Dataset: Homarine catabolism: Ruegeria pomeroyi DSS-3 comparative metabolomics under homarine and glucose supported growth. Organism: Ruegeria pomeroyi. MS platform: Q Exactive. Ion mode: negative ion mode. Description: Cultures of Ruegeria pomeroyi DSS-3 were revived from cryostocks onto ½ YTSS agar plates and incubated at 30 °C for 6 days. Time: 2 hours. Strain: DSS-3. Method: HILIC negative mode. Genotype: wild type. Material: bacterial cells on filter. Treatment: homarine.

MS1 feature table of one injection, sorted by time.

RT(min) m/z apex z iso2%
9.82 227.0227 5.3e4 - -
9.84 88.0028 3.4e5 - -
9.84 173.0817 6.7e4 - -
9.86 225.0256 1.6e5 - -
9.86 212.9280 1.5e5 - -
9.86 223.0286 1.3e5 - -
9.86 130.9952 1.2e5 - -
9.86 227.2014 3.5e4 - -
9.86 273.1011 3.5e4 - -
9.87 132.9533 2.4e5 - -
9.87 128.9981 1.9e5 - -
9.87 80.9156 1.0e5 - -
9.87 146.8658 6.6e4 - -
9.87 187.0611 6.1e4 - -
9.87 135.8937 5.4e4 - -
9.89 175.0604 2.7e5 - -
9.89 245.0430 2.1e5 - -
9.89 242.1034 7.6e4 - -
9.89 215.0324 7.3e4 - -
9.89 198.0779 6.8e4 - -
9.89 150.8857 6.8e4 - -
9.89 210.8420 3.6e4 - -
9.91 284.0888 3.2e5 1 -
9.91 277.0929 1.9e5 - -
9.91 199.0043 6.7e4 - -
9.91 93.0134 6.1e4 - -
9.91 74.9607 5.9e4 - -
9.91 201.0769 3.6e4 - -
9.92 167.8359 3.9e5 - -
9.92 201.0000 2.2e5 - -
9.92 61.0164 1.1e5 - -
9.92 214.0803 1.1e5 - -
9.92 218.0198 9.5e4 - -
9.92 220.0168 4.5e4 - -
9.94 171.8307 2.7e5 - -
9.94 172.8295 1.0e5 - -
9.94 147.0667 9.4e4 - -
9.94 168.8355 9.2e4 - -
9.94 76.9868 5.7e4 - -
9.94 69.0082 5.5e4 - -
9.94 116.0242 4.3e4 - -
9.94 138.0299 3.5e4 - -
9.95 145.0511 3.1e5 - -
9.95 92.0242 2.3e5 - -
9.95 68.0130 1.9e5 - -
9.95 105.0446 1.5e5 - -
9.95 170.8325 1.4e5 - -
9.95 107.0239 1.4e5 - -
9.95 186.0778 1.3e5 - -
9.95 124.0505 1.3e5 - -
9.95 159.0666 1.2e5 - -
9.95 114.0185 1.0e5 - -
9.95 173.8280 8.2e4 - -
9.95 137.0346 7.5e4 - -
9.97 364.8891 2.6e5 1 36
9.97 287.9116 2.2e5 - -
9.97 289.9086 9.2e4 - -
9.97 72.0079 3.7e4 - -
9.97 174.8280 3.5e4 - -
9.98 268.9015 8.6e4 - -
9.98 121.0397 7.6e4 - -
9.98 108.0192 7.1e4 - -
9.98 84.0191 6.7e4 - -
9.98 182.0426 5.7e4 - -
9.98 108.0555 5.4e4 - -
9.98 134.0713 4.5e4 - -
9.98 127.0502 3.8e4 - -
10.01 121.0509 3.7e5 - -
10.01 136.8621 3.4e5 - -
10.01 246.0571 2.8e5 - -
10.01 346.8788 2.6e5 - -
10.01 163.0617 2.3e5 - -
10.01 135.0666 1.3e5 - -
10.01 189.0771 1.2e5 - -
10.01 72.9919 1.1e5 - -
10.01 177.0774 1.0e5 - -
10.01 179.0562 8.7e4 - -
10.01 96.0079 8.3e4 - -
10.01 152.0457 7.5e4 - -
10.01 146.0350 6.5e4 - -
10.01 126.0298 6.5e4 - -
10.01 144.0557 6.3e4 - -
10.01 113.0345 5.9e4 - -
10.01 225.0891 4.7e4 - -
10.01 169.0976 4.2e4 - -
10.06 129.0183 2.1e5 - -
10.06 284.2677 7.5e4 - -
10.06 188.9387 4.1e4 - -
10.09 236.0775 6.0e4 - -
10.11 234.9214 1.5e5 - -
10.11 61.0269 4.3e4 - -
10.13 213.0736 1.4e5 - -
10.13 167.0569 5.9e4 - -
10.13 218.9630 3.9e4 - -
10.14 61.0166 2.3e5 - -
10.14 146.0714 5.2e4 - -
10.14 144.9745 3.8e4 - -
10.16 322.8863 4.7e4 - -
10.16 168.0494 4.1e4 - -
10.17 156.9804 4.9e4 - -
10.17 138.9697 4.1e4 - -
10.19 61.1153 1.1e5 - -
10.19 157.0358 8.3e4 - -
10.19 156.9542 4.9e4 - -
10.19 211.9307 3.9e4 - -
10.19 146.0239 3.6e4 - -
10.21 195.9388 4.0e4 - -
10.25 95.9750 1.9e5 - -
10.25 128.0091 4.6e4 - -
10.25 129.0547 4.0e4 - -
10.27 379.9753 6.6e4 - -
10.28 156.9433 1.8e5 - -
10.28 301.9978 7.5e4 - -
10.28 366.8859 3.4e4 - -
10.30 214.0806 1.4e5 - -
10.30 195.0505 1.1e5 - -
10.30 79.9561 4.2e4 - -
10.32 130.0272 6.8e4 - -
10.32 226.8455 5.3e4 - -
10.32 176.9286 3.8e4 - -
10.32 93.0082 3.6e4 - -
10.33 61.0166 2.1e5 - -
10.33 65.0133 2.0e5 - -
10.33 82.0398 1.8e5 - -
10.33 136.0506 1.7e5 - -
10.33 96.0555 5.7e4 - -
10.33 84.0191 4.2e4 - -
10.33 227.2016 4.0e4 - -
10.33 165.0399 3.9e4 - -
10.35 118.0498 1.9e5 - -
10.35 123.9010 1.1e5 - -
10.35 72.0079 5.6e4 - -
10.35 188.9388 4.9e4 - -
10.35 168.0494 4.1e4 - -
10.37 115.0025 4.3e5 - -
10.38 292.0164 7.3e4 - -
10.40 370.8688 1.4e5 - -
10.40 71.0126 1.2e5 - -
10.40 61.0040 7.3e4 - -
10.40 216.9214 5.3e4 - -
10.40 115.0058 4.9e4 - -
10.41 125.8989 6.3e4 - -
10.41 100.0392 6.0e4 - -
10.41 61.0043 4.3e4 - -
10.43 155.9461 2.6e5 1 -
10.43 293.8911 9.8e4 - -
10.43 95.9835 4.8e4 - -
10.43 169.0976 4.4e4 - -
10.43 115.0050 3.6e4 - -
10.45 189.0875 1.4e5 - -
10.45 198.0779 4.1e4 - -
10.45 72.9919 3.9e4 - -
10.46 194.9393 3.1e5 - -
10.46 311.9018 1.3e5 - -
10.46 61.0359 1.1e5 - -
10.46 234.9322 9.4e4 - -
10.46 332.8841 8.3e4 - -
10.46 354.8661 7.5e4 - -
10.48 95.9749 1.7e5 - -
10.48 239.1400 6.5e4 - -
10.48 218.9630 5.4e4 - -
10.48 226.8484 4.7e4 - -
10.48 166.0498 4.5e4 - -
10.49 61.0166 1.8e5 - -
10.49 210.0590 7.3e4 - -
10.49 473.2830 5.5e4 - -
10.49 228.9316 4.7e4 - -
10.49 210.9134 4.5e4 - -
10.51 136.9357 7.0e4 - -
10.51 203.0557 5.8e4 - -
10.51 371.8687 5.0e4 - -
10.51 156.9542 4.9e4 - -
10.53 193.0136 6.9e4 - -
10.53 166.9566 4.3e4 - -
10.55 100.9844 1.6e5 - -
10.55 235.9533 1.4e5 - -
10.55 312.8991 9.4e4 - -
10.55 122.9665 6.1e4 - -
10.55 149.0236 4.0e4 - -
10.55 366.8867 3.7e4 - -
10.58 233.9239 2.3e5 - -
10.59 237.0613 1.2e5 - -
10.61 162.9592 7.0e4 - -
10.61 294.8882 6.7e4 - -
10.63 194.9053 2.4e5 - -
10.63 61.1153 1.4e5 - -
10.63 300.9042 5.3e4 - -
10.64 98.9479 4.3e5 - -
10.64 116.9274 4.2e5 - -
10.64 121.0508 2.4e5 - -
10.64 248.9732 2.2e5 - -
10.64 115.0025 2.2e5 - -
10.64 112.9981 1.9e5 - -
10.64 136.0504 1.6e5 - -
10.64 134.8640 1.2e5 - -
10.64 122.0349 1.1e5 - -
10.64 156.9956 8.8e4 - -
10.64 61.0262 6.6e4 - -
10.64 87.0188 6.2e4 - -
10.64 117.0910 6.0e4 - -
10.64 128.0091 5.6e4 - -
10.64 129.0546 4.6e4 - -
10.64 187.0611 3.8e4 - -
10.66 188.9388 4.5e4 - -
10.66 144.9745 4.3e4 - -
10.69 292.8916 4.1e5 - -
10.71 235.1211 6.7e4 - -
10.71 90.0086 3.5e4 - -
10.73 134.9721 7.9e4 - -
10.73 61.0264 5.4e4 - -
10.73 121.0396 5.3e4 - -
10.74 191.0555 2.8e5 - -
10.74 195.0505 2.3e5 - -
10.74 95.9750 1.4e5 - -
10.76 287.9117 3.8e4 - -
10.77 227.2013 5.5e4 - -
10.77 170.9960 4.3e4 - -
10.77 68.9945 4.0e4 - -
10.79 148.0507 1.9e5 - -
10.79 150.0664 1.7e5 - -
10.79 134.0350 1.7e5 - -
10.79 138.0663 1.2e5 - -
10.79 146.0714 9.0e4 - -
10.79 137.0346 6.4e4 - -
10.79 226.8493 4.7e4 - -
10.81 186.0401 1.8e5 - -
10.81 72.0079 6.3e4 - -
10.81 108.9951 6.2e4 - -
10.81 112.0392 5.6e4 - -
10.81 283.6375 5.0e4 - -
10.82 61.0268 5.4e4 - -
10.84 316.0162 1.5e5 - -
10.84 171.1383 6.5e4 - -
10.84 129.0546 5.2e4 - -
10.84 105.9348 5.1e4 - -
10.86 173.0448 1.6e5 - -
10.86 128.0342 1.4e5 - -
10.86 310.1022 7.8e4 - -
10.86 360.0062 7.5e4 - -
10.86 437.9836 6.4e4 - -
10.86 208.0223 6.3e4 - -
10.86 114.0549 5.4e4 - -
10.89 61.0106 4.3e4 - -
10.89 156.9541 4.1e4 - -
10.89 371.8681 4.1e4 - -
10.90 313.9311 1.0e5 - -
10.92 175.9537 4.4e4 - -
10.92 195.9389 3.5e4 - -
10.95 68.9945 4.3e4 - -
10.95 115.0057 3.7e4 - -
10.97 61.1153 1.5e5 - -
10.97 141.0005 8.4e4 - -
10.97 115.0025 4.4e4 - -
10.98 65.0133 1.9e5 - -
11.00 207.0358 8.5e4 - -
11.00 96.0555 7.0e4 - -
11.01 118.0399 2.1e5 - -
11.01 131.0353 1.9e5 - -
11.01 130.0400 1.9e5 - -
11.01 171.0668 1.8e5 - -
11.01 107.0432 1.5e5 - -
11.01 190.0729 7.1e4 - -
11.01 149.0458 6.1e4 - -
11.01 176.0254 5.5e4 - -
11.01 119.0604 5.5e4 - -
11.01 125.8989 3.8e4 - -
11.04 320.0269 1.8e5 - -
11.04 183.0171 6.2e4 - -
11.04 123.9604 3.7e4 - -
11.06 481.1642 1.6e5 - -
11.06 90.0086 9.2e4 - -
11.06 378.9939 8.9e4 - -
11.06 144.0557 8.0e4 - -
11.06 189.0774 7.5e4 - -
11.06 335.0951 7.1e4 - -
11.06 88.0392 6.7e4 - -
11.06 198.0779 5.6e4 - -
11.06 170.9960 4.6e4 - -
11.07 353.0595 3.4e5 - -
11.07 65.0133 2.2e5 - -
11.07 120.0556 2.1e5 - -
11.07 321.0238 1.4e5 - -
11.07 175.0615 9.0e4 - -
11.07 291.1310 7.5e4 - -
11.07 131.0452 7.5e4 - -
11.07 329.0872 6.6e4 - -
11.07 173.0823 6.1e4 - -
11.07 353.0474 4.8e4 - -
11.09 397.0044 3.7e5 1 -
11.09 146.0580 1.3e5 - -
11.09 101.0708 1.1e5 - -
11.09 226.8458 5.6e4 - -
11.10 519.0919 9.9e4 - -
11.12 214.0802 1.4e5 - -
11.12 341.0090 1.2e5 - -
11.12 87.0076 6.3e4 - -
11.12 101.0344 3.8e4 - -
11.13 161.0449 8.7e4 - -
11.15 61.0168 3.1e5 - -
11.15 229.0439 5.3e4 - -
11.15 525.0062 4.4e4 - -
11.16 346.0557 1.1e5 - -
11.16 107.0239 1.0e5 - -
11.16 61.0268 6.2e4 - -
11.16 226.8441 6.0e4 - -
11.16 350.0438 5.9e4 - -
11.16 112.0392 5.2e4 - -
11.18 125.8989 4.2e4 - -
11.20 292.8915 2.6e5 - -
11.20 373.0227 5.1e4 - -
11.21 61.0164 1.9e5 - -
11.21 311.9017 9.4e4 - -
11.23 310.9022 3.8e5 - -
11.23 194.9394 1.4e5 - -
11.23 234.9214 1.3e5 - -
11.23 215.0675 6.1e4 - -
11.23 370.8688 6.1e4 - -
11.23 312.8988 5.3e4 - -
11.23 429.0183 4.5e4 - -
11.24 113.0345 4.7e4 - -
11.26 662.1023 2.4e5 1 -
11.26 61.0260 6.0e4 - -
11.26 314.0970 5.6e4 - -
11.26 540.0540 5.0e4 - -
11.26 134.9721 4.6e4 - -
11.27 134.0449 9.5e4 - -
11.27 226.8471 4.8e4 - -
11.27 288.9091 4.1e4 - -
11.30 61.0163 2.2e5 - -
11.30 77.9684 2.1e5 - -
11.30 208.0200 6.0e4 - -
11.32 398.9885 1.0e5 - -
11.33 341.9931 6.0e4 - -
11.33 87.0188 5.2e4 - -
11.35 145.0510 3.9e5 - -
11.35 65.0133 3.1e5 - -
11.35 92.0242 2.7e5 - -
11.35 82.0398 2.0e5 - -
11.35 124.0505 1.9e5 - -
11.35 131.0353 1.7e5 - -
11.35 130.0398 1.5e5 - -
11.35 65.9973 1.3e5 - -
11.35 107.0239 1.2e5 - -
11.35 175.0616 1.2e5 - -
11.37 321.0117 1.4e5 - -
11.40 85.0283 1.2e5 - -
11.40 210.0590 8.8e4 - -
11.40 359.0451 7.9e4 - -
11.40 132.0291 6.0e4 - -
11.41 169.0304 5.9e4 - -
11.43 170.9960 6.7e4 - -
11.43 78.9177 6.5e4 - -
11.43 112.0141 5.4e4 - -
11.44 61.0007 3.8e5 - -
11.44 88.9868 9.1e4 - -
11.44 61.0048 7.5e4 - -
11.46 61.1153 1.7e5 - -
11.46 100.9449 1.5e5 - -
11.46 132.8668 1.1e5 - -
11.47 61.0359 1.8e5 - -
11.49 214.0804 1.7e5 - -
11.49 99.0188 1.1e5 - -
11.49 129.0910 9.3e4 - -
11.49 199.1698 7.5e4 - -
11.50 61.0166 3.2e5 - -
11.50 92.0242 3.1e5 - -
11.50 136.0506 2.2e5 - -
11.50 134.0349 2.1e5 - -
11.50 159.0667 2.0e5 - -
11.50 331.0553 1.8e5 - -
11.50 129.0183 1.7e5 - -
11.50 181.0135 1.6e5 - -
11.50 147.0665 1.3e5 - -
11.50 133.0509 1.3e5 - -
11.50 475.9659 1.2e5 - -
11.50 186.0779 1.1e5 - -
11.50 108.0191 1.0e5 - -
11.50 484.1168 1.0e5 - -
11.50 125.0346 9.2e4 - -
11.52 163.0616 2.3e5 - -
11.52 171.0668 1.7e5 - -
11.52 104.0341 1.5e5 - -
11.52 184.0011 1.1e5 - -
11.52 96.0078 1.0e5 - -
11.52 95.0239 1.0e5 - -
11.52 202.0028 9.6e4 - -
11.52 162.0664 9.6e4 - -
11.52 487.3632 9.3e4 - -
11.53 61.0175 2.1e5 - -
11.53 226.8434 1.1e5 - -
11.55 96.9836 2.8e5 - -
11.55 143.1068 1.3e5 - -
11.55 359.0453 9.3e4 - -
11.55 146.0777 8.8e4 - -
11.55 89.0232 8.7e4 - -
11.55 487.3465 6.8e4 - -
11.56 68.0130 2.5e5 - -
11.56 150.0663 1.8e5 - -
11.56 107.0239 1.2e5 - -
11.56 97.0395 1.1e5 - -
